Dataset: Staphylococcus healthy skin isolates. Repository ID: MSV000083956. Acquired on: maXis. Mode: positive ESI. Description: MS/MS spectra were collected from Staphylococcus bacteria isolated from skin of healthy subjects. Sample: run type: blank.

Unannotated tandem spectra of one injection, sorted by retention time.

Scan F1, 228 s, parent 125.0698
ProductMz	84.9566	99.0637	123.0312	125.0720
relative abundance	16	7	5	100

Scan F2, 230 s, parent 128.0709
ProductMz	83.1049	111.0575	128.0697
relative abundance	6	19	100

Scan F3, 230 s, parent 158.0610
ProductMz	115.0869	124.9945	131.0750	158.0648
relative abundance	27	20	27	100

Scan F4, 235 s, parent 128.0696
ProductMz	99.0925	110.0948	128.0673
relative abundance	30	22	100

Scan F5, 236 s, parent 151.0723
ProductMz	88.0134	91.0554	105.0692	107.0807	122.0233	151.0721
relative abundance	13	14	28	16	10	100

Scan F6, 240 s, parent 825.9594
ProductMz	236.0641	245.9013	247.8945	253.9054	265.9135	331.8722	358.8833	503.2260	590.2693	693.9449
relative abundance	62	100	76	73	52	62	52	69	80	81

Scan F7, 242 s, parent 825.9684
ProductMz	238.9671	270.9435	296.1303	423.2145	450.0986	539.9514	559.1738	581.9308	675.9495	825.9697
relative abundance	13	13	14	10	10	12	12	15	10	100

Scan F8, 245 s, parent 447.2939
ProductMz	99.0421	149.1557	237.0667	248.0402	311.2040	329.0787	425.0138	430.1126	432.2248	447.2933
relative abundance	5	5	13	15	10	9	6	8	10	100

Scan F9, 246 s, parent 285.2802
ProductMz	109.0692	172.1392	177.1595	185.0766	215.1114	227.1362	247.2453	265.0739	267.1202	285.2799
relative abundance	20	15	20	27	14	11	12	11	10	100

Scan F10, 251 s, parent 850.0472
ProductMz	256.9560	320.9136	342.9769	352.9834	543.9658	547.3260	675.9661	808.0020	809.0225	814.0396
relative abundance	12	9	11	11	14	9	17	100	14	10

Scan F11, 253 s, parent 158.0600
ProductMz	141.0865	151.9821	158.0626
relative abundance	13	18	100

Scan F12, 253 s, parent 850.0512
ProductMz	231.9758	248.9050	307.9756	397.0082	563.9645	807.9071	807.9500	808.0095	809.0047	850.0443
relative abundance	14	16	14	13	14	23	26	100	20	49
